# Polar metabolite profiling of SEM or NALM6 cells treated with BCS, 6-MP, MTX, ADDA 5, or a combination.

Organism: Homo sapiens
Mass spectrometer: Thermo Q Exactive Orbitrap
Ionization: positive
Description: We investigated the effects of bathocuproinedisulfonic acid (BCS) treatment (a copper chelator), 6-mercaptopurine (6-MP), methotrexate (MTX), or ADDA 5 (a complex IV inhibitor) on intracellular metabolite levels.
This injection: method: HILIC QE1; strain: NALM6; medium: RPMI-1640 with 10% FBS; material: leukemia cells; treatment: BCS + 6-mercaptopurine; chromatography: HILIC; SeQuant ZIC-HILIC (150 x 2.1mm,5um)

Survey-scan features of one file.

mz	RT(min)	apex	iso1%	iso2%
366.083	9.00	1.9e5	-	-
405.009	9.00	1.5e5	-	-
722.509	9.00	1.4e5	-	-
246.060	9.00	1.2e5	-	-
332.145	9.00	1.2e5	-	-
292.102	9.00	1.1e5	-	-
91.723	9.00	6.9e4	-	-
204.086	9.03	5.5e5	-	-
166.080	9.03	5.1e5	-	-
276.119	9.03	4.5e5	-	-
166.013	9.03	3.0e5	-	-
166.057	9.03	3.0e5	-	-
166.082	9.03	2.9e5	-	-
450.018	9.03	1.8e5	-	-
306.129	9.03	1.7e5	-	-
350.156	9.03	1.7e5	-	-
362.082	9.03	1.6e5	-	-
314.134	9.03	1.5e5	-	-
419.113	9.03	1.4e5	-	-
128.070	9.03	1.0e5	-	-
182.165	9.03	9.9e4	-	-
411.124	9.03	9.3e4	-	-
621.058	9.03	9.0e4	-	-
422.140	9.03	8.3e4	-	-
295.113	9.08	9.3e5	-	-
251.087	9.08	5.9e5	-	-
340.087	9.08	4.9e5	-	-
255.064	9.08	4.1e5	-	-
358.097	9.08	2.8e5	-	-
301.066	9.08	2.2e5	-	-
189.087	9.08	1.6e5	-	-
166.088	9.08	1.5e5	-	-
375.150	9.08	1.5e5	-	-
294.129	9.08	1.5e5	-	-
164.103	9.08	1.4e5	-	-
374.119	9.08	1.4e5	-	-
317.097	9.08	1.4e5	-	-
341.098	9.08	1.4e5	-	-
103.039	9.08	1.4e5	-	-
433.108	9.08	1.4e5	-	-
174.997	9.08	1.3e5	-	-
431.092	9.08	1.3e5	-	-
208.081	9.08	1.2e5	-	-
316.113	9.08	1.2e5	-	-
379.098	9.08	1.2e5	-	-
338.156	9.08	1.2e5	-	-
383.094	9.08	1.2e5	-	-
262.103	9.08	1.1e5	-	-
786.598	9.08	1.1e5	-	-
322.113	9.08	1.0e5	-	-
169.977	9.08	9.4e4	-	-
272.087	9.08	9.4e4	-	-
392.129	9.08	8.4e4	-	-
125.084	9.11	7.7e5	-	-
428.083	9.11	4.6e5	-	-
446.094	9.11	3.5e5	-	-
166.059	9.11	3.0e5	-	-
309.092	9.11	1.9e5	-	-
255.008	9.11	1.6e5	-	-
113.023	9.11	1.5e5	-	-
113.042	9.11	1.4e5	-	-
300.082	9.11	1.3e5	-	-
175.071	9.11	1.2e5	-	-
216.050	9.11	1.1e5	-	-
187.071	9.11	1.0e5	-	-
126.066	9.11	8.7e4	-	-
102.091	9.11	8.4e4	-	-
266.086	9.14	9.0e5	-	-
230.065	9.14	8.2e5	-	-
131.034	9.14	7.8e5	-	-
294.081	9.14	7.6e5	-	-
277.139	9.14	7.5e5	-	-
100.112	9.14	5.5e5	-	-
173.055	9.14	5.4e5	-	-
276.071	9.14	4.8e5	-	-
174.039	9.14	4.8e5	-	-
171.112	9.14	4.8e5	-	-
354.102	9.14	4.4e5	-	-
289.102	9.14	4.0e5	-	-
324.092	9.14	3.7e5	-	-
221.076	9.14	3.6e5	-	-
305.097	9.14	3.6e5	-	-
407.043	9.14	3.4e5	-	-
242.065	9.14	3.2e5	-	-
351.103	9.14	2.9e5	-	-
166.015	9.14	2.6e5	-	-
235.092	9.14	2.4e5	-	-
254.086	9.14	2.3e5	-	-
279.090	9.14	2.2e5	-	-
233.026	9.14	2.1e5	-	-
352.087	9.14	1.9e5	-	-
233.065	9.14	1.9e5	-	-
330.064	9.14	1.7e5	-	-
348.070	9.14	1.7e5	-	-
365.069	9.14	1.6e5	-	-
360.113	9.14	1.5e5	-	-
290.086	9.14	1.5e5	-	-
267.083	9.14	1.5e5	-	-
215.066	9.14	1.4e5	-	-
426.124	9.14	1.4e5	-	-
150.064	9.14	1.3e5	-	-
215.055	9.14	1.3e5	-	-
378.102	9.14	1.2e5	-	-
305.050	9.14	1.2e5	-	-
406.097	9.14	1.1e5	-	-
359.108	9.14	1.1e5	-	-
307.113	9.14	1.1e5	-	-
223.092	9.14	1.0e5	-	-
377.118	9.14	1.0e5	-	-
393.113	9.14	1.0e5	-	-
169.060	9.14	1.0e5	-	-
310.124	9.14	9.8e4	-	-
410.073	9.14	9.7e4	-	-
209.076	9.14	9.7e4	-	-
347.108	9.14	9.7e4	-	-
150.128	9.14	9.7e4	-	-
408.113	9.14	9.6e4	-	-
361.124	9.14	9.5e4	-	-
190.107	9.14	9.2e4	-	-
420.098	9.14	9.0e4	-	-
252.071	9.14	9.0e4	-	-
176.055	9.14	8.8e4	-	-
304.085	9.14	8.7e4	-	-
447.135	9.14	8.6e4	-	-
206.102	9.14	7.8e4	-	-
402.087	9.16	8.4e5	-	-
384.077	9.16	3.8e5	-	-
240.050	9.16	2.9e5	-	-
415.119	9.16	1.2e5	-	-
142.026	9.19	7.0e5	-	-
100.082	9.19	7.8e4	-	-
124.095	9.22	1.3e5	-	-
137.082	9.22	9.8e4	-	-
329.061	9.24	9.1e5	-	-
351.043	9.24	3.6e5	-	-
137.045	9.24	1.8e5	-	-
349.054	9.27	2.3e5	-	-
227.066	9.27	8.6e4	-	-
124.082	9.30	7.3e5	-	-
149.082	9.33	1.0e5	-	-
177.087	9.35	9.0e5	-	-
277.102	9.35	7.3e5	-	-
236.124	9.35	6.1e5	-	-
260.076	9.35	5.6e5	-	-
285.071	9.35	5.1e5	-	-
158.044	9.35	3.7e5	-	-
168.029	9.35	3.2e5	-	-
164.055	9.35	3.1e5	-	-
206.066	9.35	2.9e5	-	-
264.071	9.35	2.9e5	-	-
224.076	9.35	2.9e5	-	-
171.040	9.35	2.5e5	-	-
451.119	9.35	2.2e5	-	-
365.118	9.35	2.2e5	-	-
273.071	9.35	2.0e5	-	-
186.039	9.35	1.7e5	-	-
224.055	9.35	1.4e5	-	-
356.129	9.35	1.3e5	-	-
761.587	9.35	1.2e5	-	-
353.107	9.35	1.2e5	-	-
141.018	9.35	1.1e5	-	-
182.044	9.35	1.1e5	-	-
518.124	9.35	1.1e5	-	-
229.199	9.35	1.0e5	-	-
286.055	9.35	1.0e5	-	-
389.118	9.35	8.8e4	-	-
381.113	9.35	8.4e4	-	-
378.102	9.35	8.1e4	-	-
378.169	9.35	7.9e4	-	-
311.108	9.35	7.2e4	-	-
100.039	9.35	6.7e4	-	-
231.011	9.38	5.8e5	-	-
332.060	9.38	4.6e5	20	-
213.048	9.38	4.0e5	-	-
390.064	9.38	3.8e5	-	-
350.119	9.38	2.5e5	-	-
335.108	9.38	1.9e5	-	-
355.097	9.38	1.8e5	-	-
363.054	9.38	1.7e5	-	-
288.071	9.38	1.7e5	-	-
361.086	9.38	1.6e5	-	-
429.124	9.38	1.4e5	-	-
337.135	9.38	1.2e5	-	-
219.056	9.38	1.2e5	-	-
362.156	9.38	1.1e5	-	-
396.113	9.38	1.0e5	-	-
277.066	9.38	1.0e5	-	-
284.097	9.38	1.0e5	-	-
317.061	9.38	9.9e4	-	-
402.114	9.38	8.6e4	-	-
225.039	9.38	8.4e4	-	-
147.028	9.38	8.4e4	-	-
238.082	9.38	7.6e4	-	-
444.078	9.41	1.4e5	-	-
143.045	9.41	1.2e5	-	-
135.080	9.41	1.1e5	-	-
607.100	9.41	9.2e4	-	-
228.232	9.41	7.8e4	-	-
354.227	9.41	7.0e4	-	-
151.050	9.41	6.9e4	-	-
